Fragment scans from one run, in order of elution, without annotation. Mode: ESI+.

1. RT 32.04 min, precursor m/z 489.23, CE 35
287.14 100
357.28 15
387.38 5
401.27 11
431.24 41

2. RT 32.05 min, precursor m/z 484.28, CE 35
230.96 19
232.06 9
248.03 4
249.03 100
250.07 42
265.00 5
282.09 36
283.09 21
284.11 11
285.17 11
304.41 4
305.19 8
305.94 5
397.32 4
441.39 4
467.43 7

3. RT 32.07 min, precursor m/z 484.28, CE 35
230.94 22
247.99 6
248.98 100
266.63 5
282.06 36
284.08 13
304.81 13
392.86 3

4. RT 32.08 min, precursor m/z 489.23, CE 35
287.14 100
357.30 15
387.38 5
401.23 9
431.31 37

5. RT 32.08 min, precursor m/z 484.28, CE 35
231.02 26
232.14 13
248.94 100
250.12 70
265.86 4
266.80 4
282.10 35
283.06 25
284.14 15
285.09 12
304.96 11
305.94 7
322.60 5
341.76 3
393.65 5
467.11 5

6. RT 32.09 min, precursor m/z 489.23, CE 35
287.18 100
288.12 52
357.23 11
358.32 13
388.26 5
401.23 5
402.27 10
431.32 18
432.29 44

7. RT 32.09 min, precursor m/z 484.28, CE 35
231.05 12
231.98 18
232.89 18
248.93 73
249.92 65
250.95 100
266.14 5
267.06 6
282.11 28
283.18 27
284.16 39
285.14 12
286.15 12
304.38 6
306.43 11
393.49 6
394.43 6
398.22 7
441.33 4
468.33 9
469.34 4
477.36 5

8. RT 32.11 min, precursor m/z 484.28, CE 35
230.96 18
248.94 100
266.69 4
282.05 30
284.06 14
305.02 6
392.75 3

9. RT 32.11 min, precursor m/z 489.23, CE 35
287.14 100
357.22 15
387.39 5
401.23 10
431.32 37

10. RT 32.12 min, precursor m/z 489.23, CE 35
287.14 100
288.14 33
357.22 13
358.27 8
387.43 4
388.38 3
401.29 8
402.29 6
431.27 27
432.26 27

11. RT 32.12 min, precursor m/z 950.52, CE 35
361.23 15
373.25 13
478.47 13
563.70 30
615.34 16
630.31 13
671.37 9
688.45 42
747.81 41
752.53 11
773.32 8
787.84 21
807.45 9
819.58 10
826.90 11
864.44 54
872.26 16
906.30 45
914.12 9
918.51 15
931.62 9
932.65 100

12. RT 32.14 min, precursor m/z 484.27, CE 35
230.96 16
248.97 100
282.07 32
284.17 12
304.94 10
392.64 4

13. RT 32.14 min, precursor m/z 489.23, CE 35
287.08 100
357.20 15
387.38 5
401.23 9
431.30 36

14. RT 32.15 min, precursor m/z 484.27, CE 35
230.96 16
248.87 100
266.65 4
282.08 36
284.12 10
304.91 10
392.66 5

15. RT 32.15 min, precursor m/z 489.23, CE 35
287.12 100
288.16 58
357.22 9
358.29 14
388.28 5
401.23 5
402.37 11
431.30 18
432.29 47

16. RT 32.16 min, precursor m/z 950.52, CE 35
458.27 44
511.44 40
557.15 50
580.31 18
587.00 74
589.52 18
599.63 28
664.42 46
676.21 26
681.64 37
682.60 48
762.10 30
798.66 26
810.37 26
820.20 22
828.39 21
863.79 37
865.36 40
889.51 32
903.82 100
905.63 74
906.71 42

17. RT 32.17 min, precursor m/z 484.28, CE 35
230.93 21
248.40 14
249.05 100
282.09 39
284.13 16
304.79 9
392.70 5

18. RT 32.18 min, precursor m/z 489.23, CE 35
287.12 100
357.28 15
387.30 5
401.23 10
431.25 37

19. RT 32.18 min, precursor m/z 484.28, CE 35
231.04 22
249.00 100
250.08 10
266.59 4
282.12 31
283.32 8
284.23 10
304.83 13
322.83 4
392.61 5
467.25 4

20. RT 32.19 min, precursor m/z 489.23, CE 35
287.11 100
288.14 54
357.25 11
358.29 12
388.39 5
401.27 6
402.32 9
431.26 21
432.30 45
472.31 4

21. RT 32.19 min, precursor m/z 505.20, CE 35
287.18 7
303.05 92
316.88 4
329.15 30
361.02 100
373.09 94
374.17 19
403.27 77
417.15 27
431.65 12
447.22 14
461.23 7
473.33 4
486.26 6
487.31 10

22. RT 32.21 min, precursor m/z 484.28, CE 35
230.93 18
248.88 100
282.01 30
284.17 10
304.95 8

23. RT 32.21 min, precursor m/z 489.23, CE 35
287.13 100
357.21 15
387.25 5
401.28 8
431.29 42

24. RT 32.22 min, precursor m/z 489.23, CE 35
269.30 6
287.15 100
288.18 36
357.18 12
358.24 10
388.33 4
401.20 7
402.29 7
431.27 24
432.26 29
472.27 10

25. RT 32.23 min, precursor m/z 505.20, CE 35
287.22 4
303.03 58
317.07 3
329.12 29
361.11 100
373.10 78
374.07 11
403.29 63
417.21 16
418.91 4
431.78 10
447.31 11
458.94 4
460.69 3
461.42 4
469.02 7
473.30 11
487.25 22
496.48 3

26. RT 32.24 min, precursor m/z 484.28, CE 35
230.99 18
248.95 100
282.04 37
284.10 14
304.99 8
392.55 4

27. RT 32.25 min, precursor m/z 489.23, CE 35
287.09 100
357.19 14
387.39 5
401.31 11
431.29 43

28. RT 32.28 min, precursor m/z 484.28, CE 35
231.11 20
248.41 20
249.03 100
266.84 4
282.04 38
284.15 15
304.76 17
392.63 7
439.29 3
465.30 11
466.35 5

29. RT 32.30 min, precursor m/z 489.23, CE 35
287.15 100
357.19 16
387.38 5
401.19 12
431.25 44
471.21 3

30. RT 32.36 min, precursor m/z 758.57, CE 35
711.73 4
714.44 100
715.55 15
740.31 6

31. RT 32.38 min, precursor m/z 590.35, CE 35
201.06 13
276.86 14
289.37 21
334.00 22
386.95 14
388.20 16
435.35 14
436.06 13
443.42 20
455.65 20
471.56 17
504.45 27
506.00 14
512.12 13
525.22 29
527.12 15
546.27 35
572.13 100
573.27 35
574.66 20
575.71 18
579.34 14

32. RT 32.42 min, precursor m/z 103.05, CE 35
59.90 100
75.06 4
81.81 62
86.01 7
90.70 37

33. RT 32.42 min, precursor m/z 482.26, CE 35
192.94 6
231.04 9
249.08 20
265.14 24
285.38 3
314.84 7
349.89 6
351.15 100
384.36 9
423.20 3
441.09 5
460.45 3
463.42 6
464.32 16
465.30 7

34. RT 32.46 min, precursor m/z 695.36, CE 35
455.28 3
519.34 6
597.54 8
649.45 100

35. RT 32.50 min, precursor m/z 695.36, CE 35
455.17 5
473.31 3
519.31 4
597.51 9
606.32 3
649.48 100
677.43 5

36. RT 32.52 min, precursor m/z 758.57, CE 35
248.99 9
281.18 10
307.47 11
325.28 13
344.40 12
501.44 14
502.39 18
511.13 11
551.80 9
554.09 21
616.49 20
617.61 15
635.26 16
650.66 14
655.47 10
680.59 8
712.14 20
713.34 10
714.63 100
715.53 48
716.96 12
740.29 19

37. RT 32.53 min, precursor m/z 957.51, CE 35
339.19 21
383.72 22
419.73 38
556.58 47
557.46 21
596.53 26
601.56 27
627.15 27
629.55 27
763.63 23
771.35 24
793.12 22
815.30 27
872.05 31
894.91 31
895.56 20
899.12 23
901.17 21
911.37 21
913.39 41
925.40 23
939.36 100

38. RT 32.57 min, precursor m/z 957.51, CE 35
301.37 32
357.28 30
387.29 28
556.53 27
613.56 73
673.71 42
792.66 74
800.20 52
808.48 51
811.18 100
828.39 40
869.64 38
872.03 27
873.72 32
896.10 48
897.80 37
898.60 32
899.85 71
911.17 50
913.51 52
939.63 90
944.94 68

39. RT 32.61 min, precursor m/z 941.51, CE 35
421.37 27
439.60 33
466.97 20
497.12 16
533.20 24
535.52 26
547.62 26
577.76 22
597.23 31
603.30 17
615.00 62
739.53 37
779.03 40
806.71 30
843.63 35
856.59 26
872.81 16
880.78 18
883.51 15
895.10 47
897.30 100
923.58 67

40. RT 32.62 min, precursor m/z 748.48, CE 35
313.43 4
351.33 4
589.43 62
606.83 6
607.44 58
730.34 100

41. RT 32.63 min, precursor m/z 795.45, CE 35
307.11 10
377.39 3
407.32 7
423.34 17
425.34 8
435.33 12
441.41 16
443.17 4
453.34 28
457.30 5
471.35 86
489.02 14
513.26 11
657.48 7
713.22 11
731.17 14
741.25 19
748.34 4
749.21 19
758.46 5
759.21 75
777.11 100

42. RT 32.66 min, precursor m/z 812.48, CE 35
456.67 31
459.83 29
515.02 41
517.28 23
520.70 26
611.53 81
614.12 23
615.08 35
619.40 27
642.23 39
668.12 52
671.51 77
714.29 36
725.65 24
733.05 38
750.27 40
752.48 43
753.44 100
754.47 37
783.82 30
794.50 78
795.69 28

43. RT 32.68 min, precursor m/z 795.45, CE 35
306.97 10
377.34 4
389.40 3
407.38 8
423.30 16
425.45 7
435.51 9
441.22 16
453.22 31
471.21 95
489.16 14
657.29 9
675.21 3
713.15 9
730.61 4
731.25 15
741.31 20
749.17 20
759.21 84
777.14 100

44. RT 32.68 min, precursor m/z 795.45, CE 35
275.46 6
307.28 7
429.12 18
443.23 12
457.07 21
467.25 8
513.22 100
587.24 9
613.43 7
639.28 5
673.40 5
684.33 8
690.10 6
698.33 5
713.62 8
714.98 17
730.46 5
742.56 6
751.77 8
758.46 6
760.24 9
778.39 49

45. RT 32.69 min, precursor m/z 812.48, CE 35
250.35 22
351.75 28
496.50 19
505.58 26
519.95 31
521.50 19
559.42 100
629.68 52
639.79 69
648.89 43
658.14 96
694.62 27
727.50 30
738.48 42
750.60 21
753.44 71
754.49 60
758.94 26
766.41 50
768.69 52
794.73 20
797.38 57

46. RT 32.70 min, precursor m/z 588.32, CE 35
201.02 9
213.22 5
231.05 60
248.49 14
249.17 38
303.07 100
305.31 8
319.12 41
320.76 14
337.01 40
354.85 45
392.68 6
427.20 5
431.50 5
513.41 5
535.18 7
544.46 6
552.71 9
553.37 9
569.07 5
570.05 28
570.75 95

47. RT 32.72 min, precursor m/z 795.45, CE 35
307.07 7
389.44 3
395.35 3
407.51 7
423.15 14
425.38 9
435.37 10
441.39 14
453.25 26
471.23 89
489.20 15
657.23 8
675.20 3
712.83 5
713.48 4
723.18 3
731.10 16
741.34 17
749.13 20
759.16 73
777.11 100

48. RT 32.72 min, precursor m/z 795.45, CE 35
387.41 23
443.48 16
453.28 16
454.45 18
457.26 55
513.22 100
530.64 13
531.59 14
599.59 15
603.68 15
611.75 16
634.19 16
654.57 17
659.42 19
673.25 21
689.53 18
713.61 14
749.51 18
752.35 19
758.52 38
764.85 15
778.08 80

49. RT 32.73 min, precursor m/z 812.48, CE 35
252.09 36
255.17 35
443.52 34
518.68 78
521.37 77
533.67 49
537.27 67
629.23 67
658.71 32
671.45 34
683.42 46
708.51 100
713.59 36
714.64 31
741.70 30
750.50 31
752.30 38
753.22 32
768.32 28
769.94 49
793.31 90
794.24 33

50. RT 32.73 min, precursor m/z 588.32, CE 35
201.14 9
213.08 7
231.09 63
248.88 44
266.92 4
303.10 100
319.14 50
320.42 3
321.12 19
322.53 3
336.28 6
337.11 39
354.91 33
392.24 6
392.99 4
427.06 4
544.52 4
551.86 4
552.66 6
553.28 5
570.04 38
570.84 70

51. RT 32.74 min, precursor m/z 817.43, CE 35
267.14 4
311.23 4
329.11 100
467.58 12
511.58 14
673.40 6
715.60 6
755.50 51
757.67 14
799.06 4
799.68 8

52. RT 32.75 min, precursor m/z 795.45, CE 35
307.25 8
395.33 3
407.40 6
423.26 14
425.40 8
435.41 12
441.39 16
453.36 26
471.25 96
488.53 5
489.18 14
657.38 8
713.25 9
723.37 5
731.27 13
741.42 17
748.58 5
749.19 14
758.60 12
759.34 69
777.15 100

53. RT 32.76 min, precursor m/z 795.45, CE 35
428.96 15
442.02 30
443.41 28
457.12 21
478.20 13
502.46 20
513.21 98
530.18 22
610.85 16
687.75 27
698.69 20
713.27 28
731.43 25
733.03 14
733.75 13
734.52 17
737.79 26
750.32 34
759.41 22
764.23 13
766.09 33
778.28 100

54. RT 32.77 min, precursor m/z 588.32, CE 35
201.09 16
213.03 13
231.00 89
247.13 5
249.00 46
303.04 100
319.15 59
320.38 9
321.08 31
337.05 52
354.84 52
392.27 6
416.50 5
426.95 7
443.53 5
487.37 5
503.31 9
544.06 8
552.80 9
555.21 7
569.97 33
570.70 99

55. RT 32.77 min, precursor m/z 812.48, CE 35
489.42 62
510.28 43
517.27 63
519.39 65
538.84 47
606.38 66
628.62 74
657.83 64
685.28 55
689.71 44
713.41 52
714.75 40
727.02 98
731.88 46
738.38 62
749.42 55
750.69 54
752.53 80
753.29 40
776.48 67
794.79 44
796.71 100

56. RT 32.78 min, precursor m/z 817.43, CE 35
267.16 4
311.25 7
329.15 100
467.46 11
511.49 19
673.56 8
715.44 5
755.51 46
757.52 13
799.29 9
800.15 3

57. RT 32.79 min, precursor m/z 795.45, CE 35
307.19 8
377.49 4
407.48 5
423.28 16
425.50 10
435.40 12
441.23 16
453.29 33
471.21 100
488.48 6
489.11 15
657.49 10
675.15 4
713.10 10
723.23 6
731.25 16
741.39 21
749.24 21
758.63 14
759.26 90
776.59 15
777.19 99

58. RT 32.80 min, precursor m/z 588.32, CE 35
201.06 10
213.04 6
231.04 72
249.08 61
267.29 6
303.09 100
309.38 5
319.09 52
320.71 15
322.72 8
336.70 26
337.31 35
354.93 39
392.75 5
535.34 6
541.95 5
544.36 8
551.43 7
564.69 6
569.59 18
570.24 38
570.91 87

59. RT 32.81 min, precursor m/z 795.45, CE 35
249.45 25
396.67 13
425.20 16
513.26 100
540.33 14
630.69 11
632.28 13
655.18 14
659.00 24
724.10 12
732.78 25
737.75 13
750.16 25
751.46 35
752.55 17
760.24 39
764.09 14
764.74 12
778.24 86
780.36 23
787.55 21
790.49 24

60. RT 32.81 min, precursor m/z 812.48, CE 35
327.52 24
341.48 31
479.19 34
519.87 24
564.65 20
626.62 28
629.45 76
635.63 24
667.89 47
688.95 31
714.64 91
730.39 26
735.34 37
748.34 23
750.05 19
754.28 25
767.30 17
768.55 41
776.54 100
780.12 48
780.78 36
794.46 38

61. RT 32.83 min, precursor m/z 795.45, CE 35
307.21 7
407.24 5
423.22 12
425.27 8
435.32 14
441.33 18
453.36 26
470.71 6
471.33 82
489.00 16
657.42 5
675.04 5
713.09 10
723.12 5
731.18 17
741.15 19
748.97 20
749.57 8
751.59 7
759.15 79
775.53 6
777.06 100

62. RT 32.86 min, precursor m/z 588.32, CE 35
231.05 18
245.11 9
248.55 12
287.31 18
303.13 44
319.16 26
354.49 14
355.18 9
367.68 10
392.24 9
395.39 12
425.06 15
426.40 18
465.84 10
507.35 11
528.26 10
529.68 20
535.10 10
542.12 12
544.32 28
569.71 17
570.51 100

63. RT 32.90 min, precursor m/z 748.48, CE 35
277.32 5
313.38 3
351.25 5
588.98 4
589.58 49
607.41 73
729.67 7
730.34 100

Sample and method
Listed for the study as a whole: Medicago truncatula, blank sample
Acquired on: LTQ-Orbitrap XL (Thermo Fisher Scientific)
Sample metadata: tissue: shoot; treatment: 34S-labeled; organism: Medicago truncatula; cultivar: Jemalong A17
Project: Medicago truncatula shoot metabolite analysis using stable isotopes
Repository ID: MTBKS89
